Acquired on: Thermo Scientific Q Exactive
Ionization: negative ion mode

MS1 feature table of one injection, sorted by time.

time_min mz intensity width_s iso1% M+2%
8.39 135.045 1.2e5 26 - -
8.39 182.009 6.6e4 8 - -
8.39 105.936 4.7e4 17 - -
8.40 337.063 3.1e5 18 - -
8.40 152.919 1.1e5 23 - -
8.41 209.041 4.7e5 10 - -
8.41 212.835 3.1e5 44 - -
8.41 150.921 2.5e5 16 - -
8.41 475.111 2.1e5 12 - -
8.41 147.043 1.5e5 8 - -
8.41 305.045 8.0e4 15 - -
8.41 110.036 6.1e4 50 - -
8.41 148.952 5.5e4 18 - -
8.42 148.906 1.7e5 3 - -
8.42 223.798 1.4e5 13 - -
8.42 261.986 1.0e5 13 - -
8.42 216.830 8.8e4 15 - -
8.42 224.803 6.9e4 47 - -
8.42 124.899 5.6e4 16 - -
8.43 119.017 5.0e5 3 - -
8.43 221.800 1.8e5 14 - -
8.43 497.093 1.4e5 15 22 -
8.43 125.945 7.4e4 13 - -
8.43 519.075 5.2e4 8 - -
8.43 664.117 4.7e4 5 - -
8.44 173.057 3.5e5 7 - -
8.44 118.993 3.2e5 13 - -
8.44 214.833 3.0e5 43 - -
8.44 225.796 1.0e5 12 - -
8.45 167.851 7.7e4 34 - -
8.45 125.855 7.0e4 7 - -
8.46 132.965 3.6e5 5 - -
8.46 119.077 3.1e5 4 - -
8.46 123.947 1.0e5 15 - -
8.46 288.109 8.3e4 5 - -
8.46 106.025 8.0e4 15 - -
8.46 314.965 5.5e4 15 - -
8.47 121.039 3.5e5 239 - -
8.47 262.093 6.7e4 6 - -
8.47 330.054 5.4e4 15 - -
8.47 195.014 4.6e4 13 - -
8.49 635.142 2.5e5 9 19 -
8.49 235.991 1.3e5 13 - -
8.49 304.061 1.3e5 13 - -
8.49 275.021 6.9e4 5 - -
8.50 613.160 2.9e5 8 30 -
8.50 272.089 2.6e5 11 11 -
8.50 72.993 2.6e5 28 - -
8.50 321.087 2.2e5 18 14 -
8.50 369.072 1.7e5 12 - -
8.50 307.075 1.3e5 9 - -
8.50 329.062 1.2e5 19 - -
8.50 307.073 1.1e5 9 - -
8.50 361.996 1.0e5 11 - -
8.50 657.124 9.9e4 10 - -
8.51 71.013 4.4e5 11 - -
8.51 103.040 2.8e5 3 - -
8.51 279.035 2.6e5 12 - -
8.52 278.038 6.7e4 11 - -
8.53 305.904 1.0e5 4 - -
8.53 117.008 4.7e4 13 - -
8.55 119.076 2.7e5 9 - -
8.55 141.070 1.7e5 9 - -
8.55 104.007 8.5e4 22 - -
8.55 217.836 7.1e4 59 - -
8.56 133.033 8.4e4 5 - -
8.57 148.906 1.8e5 8 - -
8.57 344.032 5.3e4 18 - -
8.58 247.971 2.3e5 13 - -
8.58 217.992 2.2e5 15 - -
8.58 391.054 2.0e5 24 12 -
8.58 350.040 1.7e5 23 13 -
8.58 205.072 7.5e4 7 - -
8.59 95.952 5.3e4 39 - -
8.60 107.994 7.6e4 151 - -
8.60 410.061 6.6e4 24 - -
8.61 88.040 2.4e5 15 - -
8.61 249.966 9.2e4 14 - -
8.61 214.033 6.0e4 15 - -
8.62 105.955 9.4e4 8 - -
8.62 106.025 7.0e4 6 - -
8.63 215.837 1.6e5 58 - -
8.63 217.007 1.3e5 15 - -
8.63 314.946 1.2e5 57 - -
8.63 413.036 1.2e5 24 - -
8.63 157.872 6.0e4 30 - -
8.64 182.043 1.0e5 8 - -
8.64 142.051 6.2e4 11 - -
8.64 236.015 5.8e4 17 - -
8.65 118.994 2.7e5 32 - -
8.65 140.963 1.5e5 8 - -
8.65 123.858 8.4e4 7 - -
8.65 125.855 6.2e4 7 - -
8.67 133.063 1.4e5 9 - -
8.67 133.033 9.0e4 13 - -
8.68 148.906 2.0e5 33 - -
8.68 262.093 8.8e4 7 - -
8.68 128.939 8.1e4 39 - -
8.69 119.077 2.8e5 4 - -
8.69 141.071 1.6e5 4 - -
8.69 140.964 1.4e5 7 - -
8.69 132.966 1.1e5 6 - -
8.69 123.946 8.5e4 7 - -
8.69 106.024 7.8e4 10 - -
8.69 125.945 6.7e4 9 - -
8.69 105.019 5.3e4 18 - -
8.70 123.947 7.5e4 9 - -
8.70 106.025 7.0e4 9 - -
8.70 123.858 7.0e4 7 - -
8.70 125.946 6.1e4 9 - -
8.70 125.855 5.3e4 5 - -
8.70 154.012 4.9e4 18 - -
8.75 135.045 1.2e5 13 - -
8.76 146.908 4.6e5 60 - -
8.77 162.960 1.1e5 13 - -
8.77 207.945 7.7e4 14 - -
8.77 174.932 5.7e4 51 - -
8.78 119.076 2.6e5 7 - -
8.78 278.000 8.4e4 23 - -
8.78 101.981 7.2e4 17 - -
8.79 118.993 2.6e5 5 - -
8.79 141.070 1.5e5 10 - -
8.79 249.956 4.9e4 14 - -
8.80 135.045 1.1e5 7 - -
8.80 246.981 8.0e4 18 - -
8.81 143.991 2.7e5 21 - -
8.82 204.970 9.6e4 17 - -
8.82 145.971 6.1e4 15 - -
8.83 105.955 1.4e5 7 - -
8.84 181.009 1.9e5 21 - -
8.84 235.953 1.5e5 26 - -
8.84 174.992 9.4e4 41 - -
8.85 236.971 2.2e5 62 - -
8.85 201.025 1.9e5 59 - -
8.85 188.939 5.8e4 17 - -
8.88 119.076 2.1e5 7 - -
8.88 124.984 1.7e5 29 - -
8.88 326.097 7.5e4 9 - -
8.88 175.036 6.3e4 7 - -
8.89 403.555 2.5e5 7 - -
8.89 203.919 8.0e4 13 - -
8.89 404.057 5.9e4 7 - -
8.90 426.026 1.0e5 15 - -
8.90 282.948 6.8e4 13 - -
8.90 448.008 5.8e4 13 - -
8.90 203.067 5.6e4 10 - -
8.91 119.017 4.9e5 5 - -
8.92 96.991 9.7e4 5 - -
8.93 141.070 9.8e4 6 - -
8.93 243.899 4.8e4 11 - -
8.94 140.963 1.4e5 8 - -
8.94 96.929 1.0e5 6 - -
8.95 118.993 2.7e5 3 - -
8.95 224.906 4.9e4 12 - -
8.97 105.955 1.6e5 9 - -
8.97 135.045 1.2e5 10 - -
8.97 106.025 6.6e4 11 - -
8.97 125.945 5.1e4 19 - -
8.98 119.017 4.6e5 2 - -
8.98 158.934 6.4e4 15 - -
8.98 157.976 5.8e4 15 - -
8.99 181.938 3.5e5 18 - -
8.99 335.065 2.6e5 10 12 -
8.99 140.963 1.2e5 5 - -
8.99 123.858 6.8e4 4 - -
9.00 200.945 2.6e5 18 - -
9.00 236.988 1.3e5 11 - -
9.00 305.045 5.6e4 11 - -
9.00 159.887 4.9e4 13 - -
9.02 404.044 3.0e5 14 8 -
9.02 238.891 2.3e5 11 - -
9.02 260.873 1.3e5 15 - -
9.02 301.887 7.0e4 15 - -
9.03 181.014 9.2e4 21 - -
9.04 119.077 2.7e5 21 - -
9.04 358.841 8.5e4 7 - -
9.04 123.946 6.7e4 17 - -
9.05 118.942 2.9e5 18 - -
9.05 178.963 2.8e5 17 - -
9.05 118.993 2.3e5 7 - -
9.05 314.877 1.8e5 5 - -
9.05 189.052 8.8e4 12 - -
9.05 187.905 6.3e4 20 - -
9.05 154.966 6.3e4 7 - -
9.05 247.843 6.0e4 29 - -
9.05 106.024 5.9e4 5 - -
9.05 232.883 5.4e4 7 - -
9.05 523.993 4.6e4 10 - -
9.06 336.859 3.5e5 5 - -
9.06 97.959 3.4e5 5 - -
9.06 143.915 2.8e5 35 - -
9.06 195.927 1.7e5 4 - -
9.06 259.839 1.7e5 4 - -
9.06 179.882 1.5e5 5 - -
9.06 218.905 1.3e5 6 - -
9.06 79.957 1.2e5 39 - -
9.06 456.808 9.3e4 5 - -
9.06 492.879 5.5e4 5 - -
9.07 196.885 3.8e5 5 - -
9.07 176.917 7.6e4 4 - -
